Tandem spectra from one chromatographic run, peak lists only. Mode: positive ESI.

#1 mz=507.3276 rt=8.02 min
142.0595; 3 / 150.1001; 2
171.0620; 3 / 209.1868; 3
243.1215; 3 / 257.1480; 2
270.7761; 2 / 283.2234; 3
301.1412; 34 / 302.1435; 9
421.2200; 3 / 421.2727; 2
422.2163; 3 / 507.3283; 100

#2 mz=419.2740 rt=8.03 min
151.1179; 7 / 191.0724; 7
209.1912; 100 / 210.1941; 17
211.0635; 7 / 227.2000; 9
253.1263; 7 / 257.1417; 7
335.1897; 7 / 349.1819; 7
394.2142; 8 / 402.3746; 7
416.2288; 7 / 419.2751; 87

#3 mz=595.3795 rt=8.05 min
134.0898; 2 / 171.0676; 1
184.1011; 2 / 209.1912; 2
238.1202; 1 / 283.2222; 2
285.1564; 2 / 301.1470; 1
301.1812; 2 / 316.1431; 2
317.2531; 2 / 333.1729; 2
509.2704; 1 / 595.3818; 100

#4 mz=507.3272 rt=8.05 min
127.0387; 2 / 155.0694; 3
156.0746; 2 / 187.0826; 2
209.1897; 2 / 233.0773; 2
243.1212; 2 / 297.1476; 2
301.1403; 12 / 302.1469; 5
308.1425; 2 / 381.1917; 2
421.2188; 2 / 507.3295; 100

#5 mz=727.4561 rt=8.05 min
184.0744; 3 / 285.6897; 3
333.1749; 3 / 337.1022; 3
375.2571; 3 / 405.2726; 2
419.1745; 2 / 535.2953; 2
540.2659; 2 / 706.4681; 3
723.5151; 5 / 724.5052; 2
725.4991; 2 / 727.4601; 100

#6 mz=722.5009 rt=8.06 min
133.0844; 11 / 135.0865; 19
171.0650; 14 / 209.1899; 17
237.1166; 14 / 247.2084; 11
248.2112; 18 / 321.6658; 14
419.1792; 25 / 429.2570; 10
513.2484; 13 / 534.3525; 14
705.4771; 11 / 722.4998; 100

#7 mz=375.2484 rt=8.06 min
160.0954; 8 / 163.1496; 9
167.1443; 8 / 209.1825; 6
319.2296; 6 / 357.2169; 6
357.3156; 9 / 359.3019; 6
360.3249; 5 / 372.3320; 6
373.2379; 13 / 373.3114; 9
373.3616; 6 / 375.2515; 100

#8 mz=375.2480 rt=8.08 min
109.0995; 6 / 152.0458; 8
209.2000; 15 / 262.1549; 9
263.2288; 8 / 267.0905; 8
273.1552; 6 / 307.1690; 9
311.1432; 5 / 331.2408; 8
373.2012; 6 / 373.3115; 7
375.2494; 100

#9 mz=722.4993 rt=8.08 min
117.0913; 20 / 133.0843; 29
247.2021; 28 / 259.2091; 18
291.2407; 32 / 337.2482; 18
338.1082; 15 / 347.2111; 18
375.2443; 28 / 419.1832; 19
605.2139; 18 / 705.4800; 23
706.4830; 28 / 722.5063; 100

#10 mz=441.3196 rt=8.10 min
133.0854; 8 / 184.1050; 4
209.1925; 13 / 231.1720; 100
232.1753; 21 / 235.1678; 5
247.2013; 5 / 249.1838; 13
291.2344; 7 / 315.1832; 18
316.1797; 7 / 428.1432; 5
430.8099; 5 / 441.3198; 11

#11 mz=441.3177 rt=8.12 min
209.1910; 10 / 210.1947; 6
230.1658; 4 / 231.1728; 100
232.1740; 26 / 233.1891; 7
235.1683; 6 / 249.1822; 26
250.1812; 5 / 315.1827; 26
331.2712; 4 / 362.2994; 6
439.2424; 6 / 441.3143; 5

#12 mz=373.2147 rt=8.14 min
127.1465; 54 / 138.0943; 54
149.0543; 52 / 169.0809; 77
169.1985; 100 / 236.0960; 56
236.1694; 54 / 246.7659; 68
255.1747; 94 / 283.2627; 52
345.1874; 75 / 355.2773; 76
365.2541; 54 / 373.2193; 67

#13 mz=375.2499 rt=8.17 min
107.0859; 6 / 127.1465; 12
149.0299; 7 / 163.1115; 8
169.1979; 13 / 191.1797; 7
209.1903; 9 / 262.1582; 6
263.1691; 6 / 333.7549; 7
373.2025; 14 / 373.2353; 9
373.2660; 8 / 375.2493; 100

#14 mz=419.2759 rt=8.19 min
88.9977; 1 / 111.0807; 2
155.0681; 1 / 189.0734; 1
209.1348; 1 / 209.1910; 22
210.1918; 7 / 223.2057; 1
293.1331; 4 / 305.1194; 1
333.1632; 1 / 335.7305; 1
403.2764; 1 / 419.2765; 100

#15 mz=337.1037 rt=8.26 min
139.0614; 6 / 173.0924; 5
189.9692; 5 / 211.1633; 6
217.1605; 6 / 223.2178; 6
263.2367; 5 / 279.2484; 5
321.2798; 5 / 335.1172; 6
335.1782; 13 / 335.2553; 12
335.2973; 7 / 337.1053; 100

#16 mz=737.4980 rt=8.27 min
184.0758; 9 / 338.1079; 6
378.3051; 5 / 383.2166; 7
420.2466; 6 / 435.2280; 4
437.2798; 4 / 453.2781; 5
460.2504; 6 / 519.2763; 6
734.5018; 5 / 737.5015; 100

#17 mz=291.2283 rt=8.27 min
147.0484; 32 / 147.1159; 25
149.1322; 29 / 159.1182; 33
181.1301; 33 / 185.1304; 26
221.1205; 30 / 229.0810; 24
263.1227; 25 / 268.1791; 25
288.2237; 24 / 289.1825; 31
289.2123; 59 / 291.2312; 100

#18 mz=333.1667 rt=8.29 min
109.1106; 7 / 149.0618; 18
150.0663; 8 / 175.1142; 11
201.1342; 8 / 211.0868; 8
220.1039; 8 / 280.2735; 7
295.1623; 7 / 311.1486; 6
331.1464; 11 / 331.2292; 38
331.2607; 22 / 333.1696; 100

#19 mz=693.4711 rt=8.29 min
184.0754; 7 / 333.1694; 7
335.2664; 4 / 337.1075; 8
343.2061; 6 / 347.2227; 10
365.1427; 5 / 377.2106; 4
435.4747; 8 / 691.4728; 7
693.4764; 100

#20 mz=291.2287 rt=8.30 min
107.0707; 20 / 108.0775; 27
122.0964; 25 / 125.0828; 53
140.1071; 19 / 193.0432; 21
196.1728; 22 / 203.1062; 27
250.2082; 21 / 268.1716; 21
280.6981; 21 / 289.1372; 20
289.2143; 28 / 291.2285; 100

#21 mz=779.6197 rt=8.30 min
124.9994; 8 / 150.0670; 6
168.0777; 6 / 184.0733; 100
185.0790; 5 / 376.2519; 8
391.2861; 9 / 483.2861; 5
629.2915; 8 / 777.6408; 11
779.6309; 41

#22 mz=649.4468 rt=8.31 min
133.0842; 3 / 184.0758; 4
191.0862; 4 / 239.2078; 3
325.1171; 3 / 331.2346; 4
333.1672; 7 / 337.1035; 17
338.1155; 4 / 365.1320; 5
369.1564; 4 / 373.2084; 3
565.0310; 4 / 649.4476; 100

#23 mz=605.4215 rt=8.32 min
196.0640; 5 / 305.2512; 6
309.2329; 5 / 329.2410; 7
333.1636; 8 / 334.1802; 5
337.1084; 5 / 382.1655; 8
458.2151; 5 / 461.2357; 5
486.2673; 6 / 509.2765; 5
587.4179; 6 / 605.4222; 100

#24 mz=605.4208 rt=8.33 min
286.2513; 4 / 297.2464; 8
302.1478; 5 / 307.2625; 5
309.2766; 4 / 323.2546; 16
333.1688; 7 / 337.1025; 8
352.2509; 4 / 361.2377; 4
424.1811; 4 / 486.2652; 5
565.2957; 4 / 605.4236; 100

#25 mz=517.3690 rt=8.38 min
223.2059; 4 / 239.2040; 5
243.1324; 5 / 261.0828; 4
279.2265; 4 / 293.2069; 4
293.2456; 12 / 294.2264; 5
294.2603; 5 / 297.2401; 100
298.2425; 18 / 299.1752; 6
359.2093; 5 / 517.3705; 71

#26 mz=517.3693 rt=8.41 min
179.0906; 3 / 223.2069; 12
293.2097; 5 / 293.2429; 10
294.2771; 17 / 295.2251; 3
297.2406; 100 / 298.2427; 12
299.1567; 4 / 299.2355; 3
371.3184; 3 / 402.3068; 3
499.3488; 5 / 517.3699; 32

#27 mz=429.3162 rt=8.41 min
121.1131; 4 / 149.0590; 6
163.1118; 4 / 174.1061; 4
207.1685; 5 / 209.1534; 5
209.1901; 27 / 210.1927; 7
223.2049; 55 / 224.2065; 7
269.1911; 6 / 281.2329; 4
427.2970; 4 / 429.3181; 100

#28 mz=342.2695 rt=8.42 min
106.0850; 21 / 120.1084; 25
147.0714; 27 / 223.2025; 19
251.2062; 24 / 285.1768; 20
290.8492; 25 / 292.7142; 24
299.1991; 21 / 301.1439; 31
317.1446; 29 / 326.2188; 26
339.1741; 20 / 342.2673; 100

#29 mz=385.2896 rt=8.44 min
77.8859; 3 / 109.0676; 3
219.1750; 3 / 223.2018; 2
255.1254; 3 / 288.1909; 3
312.1641; 3 / 323.1938; 4
345.2173; 2 / 368.3234; 4
383.2220; 4 / 385.2915; 100

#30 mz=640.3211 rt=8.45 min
235.1059; 30 / 236.1079; 6
253.1167; 10 / 271.1463; 5
279.1328; 5 / 297.2365; 5
325.1503; 7 / 347.1552; 5
351.1151; 24 / 352.1159; 6
353.1891; 8 / 540.2704; 7
584.2544; 5 / 640.3223; 100

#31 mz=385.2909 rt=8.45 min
149.1124; 5 / 153.1243; 5
163.1125; 3 / 181.0433; 4
223.2067; 3 / 281.1294; 7
281.2094; 5 / 303.2048; 5
341.2016; 3 / 345.2178; 3
346.2285; 4 / 359.2477; 4
383.2242; 6 / 385.2906; 100

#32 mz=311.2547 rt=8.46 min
191.1092; 7 / 192.1128; 6
209.1165; 19 / 237.1111; 19
238.1176; 8 / 255.1241; 9
263.2334; 7 / 271.1622; 6
291.2650; 9 / 309.1247; 6
309.2052; 7 / 309.2354; 9
309.2755; 23 / 311.2550; 100

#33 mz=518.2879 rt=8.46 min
223.2065; 11 / 235.1688; 6
241.0969; 5 / 271.0934; 5
293.2473; 5 / 294.2825; 6
297.2407; 100 / 298.2451; 27
299.1528; 7 / 310.2790; 5
311.2527; 12 / 499.3632; 5
500.2767; 6 / 515.3235; 7

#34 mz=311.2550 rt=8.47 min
119.0840; 7 / 125.0582; 5
164.1240; 5 / 181.0468; 10
209.1165; 21 / 237.1153; 18
239.2068; 6 / 255.1221; 8
267.2151; 8 / 291.2721; 6
309.2039; 8 / 309.2414; 11
309.2782; 9 / 311.2553; 100

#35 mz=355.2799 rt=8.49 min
95.0468; 8 / 97.0681; 9
145.0340; 8 / 257.1513; 8
269.2369; 8 / 293.2740; 8
297.2495; 11 / 313.2886; 17
314.2968; 8 / 323.2085; 9
331.3055; 25 / 353.2065; 10
353.2538; 10 / 355.2825; 100

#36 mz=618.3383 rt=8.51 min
142.0871; 17 / 174.0907; 13
232.1331; 11 / 259.1276; 18
311.2543; 11 / 331.1697; 15
333.1602; 12 / 400.2063; 20
401.2202; 12 / 472.2474; 13
500.2777; 100 / 501.2785; 32
518.2861; 42 / 519.2912; 34

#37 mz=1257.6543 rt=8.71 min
210.0717; 3 / 347.1673; 3
351.1159; 17 / 353.1887; 3
397.1768; 3 / 540.2723; 17
541.2715; 6 / 542.2791; 3
584.2624; 12 / 585.2642; 6
640.3228; 100 / 641.3257; 52
642.3248; 16 / 643.3177; 5

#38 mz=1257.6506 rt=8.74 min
351.1163; 13 / 352.1071; 5
354.1987; 3 / 397.1691; 6
398.1696; 3 / 501.2736; 5
540.2697; 10 / 541.2751; 3
584.2623; 10 / 585.2618; 3
640.3229; 100 / 641.3269; 43
642.3297; 17 / 643.3341; 4

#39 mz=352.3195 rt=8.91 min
95.0834; 31 / 143.0860; 25
151.0928; 25 / 181.1940; 28
192.0385; 28 / 291.2325; 37
313.2910; 38 / 317.2437; 35
331.3010; 100 / 333.2941; 60
334.3049; 38 / 335.2959; 54
343.6812; 37 / 352.3204; 91

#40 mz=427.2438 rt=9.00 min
181.1218; 4 / 183.0460; 5
187.1071; 5 / 189.0136; 7
195.0529; 3 / 197.2301; 4
237.2190; 4 / 239.1567; 4
301.1449; 4 / 315.2386; 5
316.1161; 5 / 425.3130; 4
427.2457; 100

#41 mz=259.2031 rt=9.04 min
95.0875; 7 / 105.0337; 8
111.1187; 7 / 120.0889; 6
132.9293; 7 / 143.0880; 8
161.0969; 10 / 162.8095; 6
163.0749; 9 / 197.1305; 7
201.1624; 9 / 217.1965; 8
257.2670; 52 / 259.2045; 100

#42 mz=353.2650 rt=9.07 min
137.1307; 9 / 179.1040; 8
221.1880; 8 / 282.2810; 15
303.3032; 12 / 313.2209; 9
313.2894; 26 / 314.2946; 12
321.3150; 36 / 331.3047; 39
332.3056; 12 / 338.3441; 100
351.1965; 10 / 351.2527; 9

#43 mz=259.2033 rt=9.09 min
105.0688; 9 / 119.0884; 10
128.1305; 6 / 134.1081; 6
156.0968; 6 / 163.0756; 4
187.1140; 9 / 243.1456; 6
243.1685; 7 / 256.2641; 12
257.1203; 7 / 257.1827; 8
257.2685; 38 / 259.2049; 100

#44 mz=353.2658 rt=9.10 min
101.0425; 5 / 149.0995; 5
237.2184; 6 / 265.1115; 5
268.2587; 6 / 277.2334; 5
313.2952; 11 / 321.3123; 22
331.3017; 18 / 333.2745; 8
334.2709; 5 / 338.3423; 100
351.2477; 7 / 353.2620; 21

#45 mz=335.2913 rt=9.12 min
184.2128; 15 / 223.2038; 16
263.2110; 16 / 277.1291; 18
296.2226; 17 / 303.3079; 16
314.1976; 16 / 315.2776; 30
319.2953; 26 / 321.3123; 12
333.1668; 100 / 333.2390; 32
333.2773; 62 / 333.3344; 13

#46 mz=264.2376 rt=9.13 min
97.0647; 40 / 105.0682; 51
125.0938; 26 / 127.1150; 25
137.1236; 32 / 141.0701; 36
164.1494; 25 / 167.1442; 25
210.0852; 25 / 235.1281; 33
241.1681; 27 / 249.2211; 46
262.2246; 25 / 264.2377; 100

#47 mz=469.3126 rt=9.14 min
231.1392; 4 / 231.1739; 10
233.1513; 5 / 237.2203; 41
245.1969; 5 / 251.1935; 6
255.2348; 8 / 259.2059; 10
260.2077; 4 / 293.0851; 7
350.2375; 6 / 426.2930; 6
467.3091; 8 / 469.3125; 100

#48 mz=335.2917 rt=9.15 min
133.1035; 11 / 137.0955; 9
165.1320; 10 / 193.1277; 10
277.2141; 10 / 297.3223; 13
301.1893; 11 / 317.2809; 14
319.2560; 9 / 319.2970; 35
333.1650; 100 / 333.2408; 16
333.2853; 14 / 333.3306; 11

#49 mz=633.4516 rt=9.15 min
140.8515; 6 / 184.0751; 8
301.1416; 5 / 305.2480; 8
313.2087; 6 / 335.2570; 6
337.1062; 8 / 353.2669; 11
354.2708; 7 / 371.2455; 6
410.1591; 7 / 423.2095; 6
472.2994; 7 / 633.4534; 100

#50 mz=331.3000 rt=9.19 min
149.0596; 34 / 167.1776; 21
239.2384; 29 / 251.2359; 18
273.2178; 32 / 280.1865; 23
289.2147; 29 / 291.2222; 26
292.2744; 20 / 310.2685; 22
313.2750; 23 / 314.2820; 25
329.2189; 27 / 329.2473; 100

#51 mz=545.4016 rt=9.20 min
119.0809; 8 / 251.2385; 6
267.0807; 7 / 273.2210; 10
286.2242; 11 / 289.2182; 8
295.2006; 7 / 311.2582; 7
331.2990; 6 / 395.8465; 6
442.2736; 6 / 531.2871; 6
543.2922; 6 / 545.4026; 100

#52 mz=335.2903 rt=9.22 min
115.9128; 9 / 149.0992; 7
151.1081; 12 / 183.0944; 10
235.2014; 13 / 286.7327; 9
293.1790; 8 / 295.1659; 10
315.2774; 7 / 317.2879; 9
319.3009; 14 / 333.1681; 100
333.2763; 40 / 335.2933; 29

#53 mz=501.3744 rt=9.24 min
223.2054; 10 / 237.2211; 13
249.2237; 9 / 251.2379; 62
252.2402; 13 / 253.2132; 9
263.2338; 7 / 265.2536; 6
267.2275; 7 / 274.2256; 7
291.2363; 5 / 348.2093; 5
427.2221; 6 / 501.3766; 100

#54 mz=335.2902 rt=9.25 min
105.0684; 7 / 109.0958; 7
178.1339; 7 / 273.0950; 7
277.1073; 7 / 293.2445; 5
297.2409; 5 / 312.7754; 7
319.2691; 8 / 319.2966; 8
320.3010; 7 / 333.1664; 100
333.2360; 8 / 333.2782; 17

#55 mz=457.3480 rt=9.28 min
105.0336; 5 / 139.1104; 5
204.1577; 9 / 209.0775; 7
209.1535; 13 / 209.1886; 17
243.0992; 6 / 247.2064; 6
251.2384; 44 / 252.2585; 10
273.2143; 5 / 288.7265; 6
302.1428; 8 / 457.3497; 100

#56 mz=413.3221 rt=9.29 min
171.0690; 7 / 190.0786; 10
215.1543; 7 / 227.1301; 10
251.2351; 15 / 273.0273; 10
279.2182; 9 / 284.1790; 7
393.3658; 10 / 394.3298; 7
395.3167; 7 / 395.4037; 7
404.3281; 16 / 413.3238; 100

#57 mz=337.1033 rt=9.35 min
135.1189; 10 / 149.0227; 5
168.0310; 7 / 175.0706; 7
201.8568; 6 / 223.0919; 4
224.0977; 4 / 267.0225; 6
293.1725; 8 / 317.2863; 4
319.2990; 5 / 335.2198; 100
335.2941; 5 / 337.1029; 56

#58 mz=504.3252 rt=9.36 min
107.0815; 6 / 126.1080; 7
181.1180; 6 / 181.1587; 18
251.1886; 6 / 251.2381; 100
252.2406; 22 / 266.2502; 6
344.1092; 7 / 466.2939; 7
479.8900; 8 / 501.3836; 9
502.3134; 7 / 504.3280; 35

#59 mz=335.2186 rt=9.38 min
149.0233; 8 / 150.0221; 5
168.0274; 6 / 203.1798; 5
219.1752; 3 / 223.0936; 5
273.2262; 3 / 292.2313; 3
294.1656; 4 / 315.2737; 4
319.2971; 6 / 333.1660; 16
333.3249; 5 / 335.2202; 100

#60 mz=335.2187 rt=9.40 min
105.0672; 3 / 149.0210; 3
181.1217; 3 / 223.0962; 2
274.2184; 4 / 275.2484; 4
277.1026; 3 / 279.2274; 2
314.2893; 4 / 315.2582; 3
333.1671; 19 / 333.2760; 6
333.3314; 2 / 335.2194; 100

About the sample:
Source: Tunicata
Acquired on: Bruker Maxis qTOF
Preparation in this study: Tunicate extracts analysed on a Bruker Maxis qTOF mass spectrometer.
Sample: method: Bruker Maxis qTOF; setting: South Africa marine collection; material: tunicate extract
Title: South African Tunicate Collection
